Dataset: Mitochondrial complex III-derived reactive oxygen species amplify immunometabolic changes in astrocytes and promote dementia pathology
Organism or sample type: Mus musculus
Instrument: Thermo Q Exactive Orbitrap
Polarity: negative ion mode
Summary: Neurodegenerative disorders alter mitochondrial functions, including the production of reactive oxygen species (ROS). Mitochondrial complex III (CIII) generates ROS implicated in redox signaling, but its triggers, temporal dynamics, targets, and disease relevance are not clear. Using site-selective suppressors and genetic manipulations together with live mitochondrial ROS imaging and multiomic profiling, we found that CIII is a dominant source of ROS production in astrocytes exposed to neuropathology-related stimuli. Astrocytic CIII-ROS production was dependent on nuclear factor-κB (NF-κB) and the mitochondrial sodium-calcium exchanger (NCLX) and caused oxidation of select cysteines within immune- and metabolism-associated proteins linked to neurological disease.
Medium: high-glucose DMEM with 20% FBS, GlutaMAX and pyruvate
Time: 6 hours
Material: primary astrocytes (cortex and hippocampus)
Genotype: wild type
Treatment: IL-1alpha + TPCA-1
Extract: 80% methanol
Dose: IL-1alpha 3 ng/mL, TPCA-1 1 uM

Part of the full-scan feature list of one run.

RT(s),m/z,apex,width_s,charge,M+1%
136,554.346,1.3e6,22,1,29
137,230.997,4.0e5,11,1,10
140,171.139,7.7e5,13,1,12
144,157.123,1.0e6,6,-,-
147,157.123,1.3e6,8,1,10
155,278.040,3.5e6,18,1,13
155,155.002,5.4e5,175,-,-
155,235.034,4.2e5,18,1,12
158,141.017,2.3e6,66,-,-
159,143.108,9.0e5,18,1,9
160,187.007,2.0e6,10,1,7
160,498.289,5.5e5,20,1,30
175,242.176,7.7e5,5,1,14
175,129.092,5.5e5,7,1,7
184,112.986,1.7e7,7,-,-
190,112.986,2.1e7,15,1,2
192,141.017,2.6e6,34,-,-
205,129.056,2.4e6,41,1,7
223,98.949,8.9e5,15,-,-
223,112.999,5.5e5,35,-,-
226,146.966,1.0e6,19,-,-
235,141.017,2.7e6,44,-,-
237,112.999,5.5e5,19,-,-
239,168.066,9.5e5,7,-,-
244,168.066,2.2e6,5,-,-
251,168.066,3.1e6,10,1,9
268,353.049,1.1e7,18,1,21
283,111.020,1.0e6,17,1,5
289,192.067,5.7e5,17,1,11
309,209.045,5.0e5,15,1,11
317,178.051,2.4e6,15,1,10
329,198.088,4.7e5,15,1,9
335,155.002,4.3e5,54,-,-
345,112.052,2.7e6,14,1,5
360,112.999,6.1e5,129,-,-
362,243.062,4.3e5,16,1,9
371,165.077,4.2e5,14,1,7
373,141.017,4.0e6,129,-,-
373,135.031,1.0e6,7,-,-
381,135.031,1.7e6,12,1,6
390,124.040,5.3e5,24,-,-
398,192.033,6.6e6,12,1,6
398,114.056,5.5e5,14,1,8
399,146.966,1.0e6,4,-,-
401,164.071,4.6e7,7,1,10
401,103.040,8.1e5,15,1,6
402,179.035,1.4e6,17,1,10
402,306.083,1.2e6,16,1,21
402,147.045,8.1e5,13,1,10
402,388.086,4.1e5,18,1,28
403,246.074,5.8e5,18,1,13
403,124.040,5.7e5,18,-,-
403,88.004,4.7e5,35,-,-
404,146.966,6.6e5,15,-,-
407,87.009,7.0e6,4,-,-
410,87.009,1.2e7,9,-,-
414,87.009,1.3e7,12,1,4
414,130.082,4.7e5,7,-,-
418,130.087,8.7e7,15,1,0
418,131.090,6.0e6,15,1,3
418,146.966,4.6e5,32,-,-
419,132.012,1.7e6,13,-,-
424,155.002,5.8e5,59,-,-
427,281.099,7.1e5,15,1,10
427,254.080,5.6e5,15,1,11
429,218.103,1.3e7,15,1,10
437,272.099,1.5e6,17,1,16
437,196.072,5.6e5,12,1,11
438,212.090,8.3e5,22,-,-
438,354.102,4.7e5,18,1,21
438,130.051,4.3e5,5,1,6
446,164.071,8.2e5,38,-,-
447,181.072,7.7e5,15,1,6
447,144.066,6.8e5,14,1,6
448,166.018,1.2e6,14,1,5
449,190.018,5.5e5,18,1,6
449,121.050,4.8e5,15,1,5
451,283.028,1.1e6,115,-,-
453,141.017,4.4e6,225,-,-
456,181.050,7.0e5,16,1,10
456,155.002,5.9e5,26,-,-
460,103.040,7.9e5,16,1,5
460,285.085,4.2e5,16,1,15
461,203.082,6.8e6,16,1,12
465,148.044,9.5e6,13,1,6
465,290.055,7.3e5,15,-,-
465,155.002,6.3e5,5,-,-
465,230.046,5.4e5,19,1,7
466,89.024,2.1e6,6,-,-
470,155.002,6.0e5,5,1,4
471,89.024,2.2e7,5,-,-
471,124.040,6.0e5,39,-,-
473,243.062,8.5e5,15,1,11
477,130.087,3.7e6,7,-,-
477,122.025,4.1e5,15,-,-
478,171.015,5.9e5,20,1,15
480,187.042,1.8e7,12,1,7
480,186.045,4.7e6,12,1,2
480,231.036,1.9e6,20,1,12
480,261.046,9.7e5,14,1,13
